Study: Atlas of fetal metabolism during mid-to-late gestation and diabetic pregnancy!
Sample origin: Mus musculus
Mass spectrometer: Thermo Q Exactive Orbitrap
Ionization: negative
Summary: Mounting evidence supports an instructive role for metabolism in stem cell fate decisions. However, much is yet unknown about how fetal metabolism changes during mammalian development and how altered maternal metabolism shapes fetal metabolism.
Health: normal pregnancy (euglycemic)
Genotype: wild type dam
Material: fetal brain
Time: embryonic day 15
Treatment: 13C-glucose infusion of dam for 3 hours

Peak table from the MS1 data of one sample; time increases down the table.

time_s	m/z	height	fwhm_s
543	302.969	5.0e4	12
543	431.035	4.4e4	19
543	118.997	3.9e4	63
543	177.039	3.9e4	34
543	280.034	3.8e4	18
543	375.008	3.8e4	12
543	396.080	3.6e4	15
543	379.927	3.5e4	22
546	201.036	1.6e5	25
546	396.989	1.6e5	22
546	98.972	1.4e5	19
546	158.923	1.4e5	15
546	394.065	1.3e5	31
546	479.076	1.3e5	15
546	135.943	1.3e5	31
546	439.083	1.2e5	19
546	133.975	1.2e5	15
546	272.922	9.8e4	22
546	335.100	8.7e4	19
546	225.060	8.3e4	19
546	523.995	8.3e4	22
546	125.023	8.2e4	19
546	433.940	7.8e4	19
546	318.987	7.6e4	15
546	175.945	7.4e4	19
546	239.076	7.3e4	19
546	255.911	7.2e4	18
546	225.983	7.1e4	19
546	206.065	7.1e4	15
546	362.994	7.0e4	19
546	300.977	6.9e4	19
546	141.017	6.9e4	15
546	565.009	6.7e4	22
546	219.034	6.5e4	25
546	662.985	6.0e4	15
546	235.012	5.9e4	25
546	134.977	5.9e4	12
546	137.939	5.6e4	25
546	134.056	4.8e4	22
546	256.909	4.8e4	15
546	228.047	4.5e4	19
546	219.047	4.1e4	28
546	234.912	3.4e4	22
546	215.031	3.4e4	18
546	314.978	2.7e4	22
546	351.036	2.7e4	18
546	346.984	2.6e4	41
549	264.038	2.0e5	22
549	133.053	1.8e5	22
549	308.056	1.8e5	31
549	454.973	1.7e5	18
549	412.880	1.6e5	22
549	179.061	1.5e5	15
549	133.019	1.5e5	22
549	276.023	1.4e5	12
549	96.965	1.3e5	22
549	194.916	1.3e5	12
549	543.027	1.2e5	15
549	133.002	1.1e5	15
549	316.952	1.1e5	18
549	133.022	1.1e5	18
549	238.975	1.0e5	18
549	352.888	1.0e5	18
549	118.012	9.5e4	18
549	194.952	9.5e4	15
549	96.957	9.4e4	22
549	133.021	8.8e4	19
549	252.923	8.5e4	22
549	96.971	8.5e4	25
549	192.049	7.7e4	15
549	398.953	7.4e4	15
549	416.964	6.9e4	18
549	314.878	6.9e4	22
549	179.088	6.9e4	15
549	72.991	6.8e4	25
549	294.926	6.8e4	18
549	231.993	6.8e4	22
549	311.167	6.5e4	25
549	418.971	6.3e4	19
549	72.015	5.5e4	19
549	641.003	5.5e4	15
549	198.916	5.4e4	31
549	245.026	5.4e4	22
549	738.980	5.3e4	12
549	378.979	5.3e4	19
549	179.037	5.0e4	15
549	325.182	5.0e4	31
549	519.049	4.3e4	15
552	230.989	2.0e5	22
552	392.024	1.9e5	16
552	133.034	1.5e5	25
552	132.994	1.4e5	28
552	295.051	1.3e5	16
552	133.006	1.2e5	25
552	484.984	1.2e5	16
552	194.935	1.2e5	22
552	134.011	1.1e5	25
552	390.898	1.0e5	22
552	133.025	7.7e4	19
552	296.055	6.9e4	16
552	196.893	6.6e4	28
552	274.024	6.5e4	15
552	132.999	5.9e4	22
552	551.066	5.8e4	13
552	269.976	5.7e4	13
552	552.069	5.3e4	13
552	135.045	5.0e4	31
552	232.996	4.6e4	15
552	132.990	4.1e4	25
552	446.974	3.9e4	13
552	504.008	3.8e4	19
552	308.097	3.7e4	13
552	232.978	3.5e4	56
552	182.011	3.3e4	22
552	135.022	3.1e4	47
555	417.018	1.3e5	16
555	349.020	1.2e5	25
555	485.987	6.7e4	13
555	486.991	6.5e4	13
555	549.059	6.1e4	13
555	336.885	5.8e4	22
555	406.031	4.3e4	28
555	348.024	4.3e4	13
555	419.024	4.0e4	13
555	408.990	4.0e4	16
555	206.980	3.2e4	31
555	476.955	2.9e4	16
558	535.034	1.6e5	19
558	497.052	1.3e5	16
558	380.020	9.7e4	16
558	480.980	7.3e4	19
558	135.046	7.1e4	38
558	499.058	5.0e4	16
558	322.052	4.6e4	16
558	500.061	4.4e4	13
558	135.007	3.2e4	44
558	236.986	2.8e4	34
562	289.114	1.8e5	19
562	423.020	1.6e5	16
562	411.993	9.9e4	16
562	242.032	7.0e4	19
562	290.117	6.1e4	13
562	228.995	4.3e4	13
562	182.995	4.1e4	53
562	328.935	4.1e4	19
562	426.062	2.6e4	13
562	171.076	2.1e4	121
565	587.026	6.7e4	13
565	523.054	6.7e4	16
565	283.524	6.2e4	19
565	346.946	5.8e4	19
565	685.003	5.4e4	13
565	365.988	5.4e4	13
565	307.149	4.4e4	22
565	304.980	4.2e4	19
565	663.021	3.5e4	25
565	196.011	3.4e4	13
565	285.029	3.4e4	19
565	390.952	2.6e4	16
565	136.948	1.8e4	16
568	293.968	9.4e4	19
568	283.022	7.1e4	19
568	178.902	4.9e4	60
568	139.013	2.2e4	25
571	449.031	9.9e4	16
571	338.987	9.2e4	19
571	723.907	8.3e4	25
571	665.212	4.1e4	25
571	708.016	4.1e4	13
571	126.001	3.5e4	16
571	79.955	3.3e4	32
571	641.909	3.3e4	28
571	701.938	2.7e4	19
574	625.931	2.1e5	28
574	565.958	1.6e5	22
574	536.066	7.2e4	19
574	182.954	7.2e4	60
574	135.012	5.6e4	25
574	134.959	4.9e4	41
574	135.024	4.6e4	16
574	312.462	2.5e4	22
574	126.029	2.4e4	156
574	739.042	1.9e4	28
574	184.988	1.8e4	19
574	313.033	1.8e4	25
574	230.984	1.2e4	16
577	90.970	2.1e5	35
577	284.977	1.9e5	22
577	276.979	1.8e5	22
577	545.965	1.8e5	25
577	570.960	1.7e5	25
577	543.931	1.6e5	25
577	781.454	1.0e5	19
577	158.923	9.6e4	25
577	500.969	8.7e4	22
577	175.034	8.2e4	16
577	576.945	8.0e4	25
577	770.467	7.8e4	19
577	524.958	6.3e4	22
577	535.944	5.9e4	22
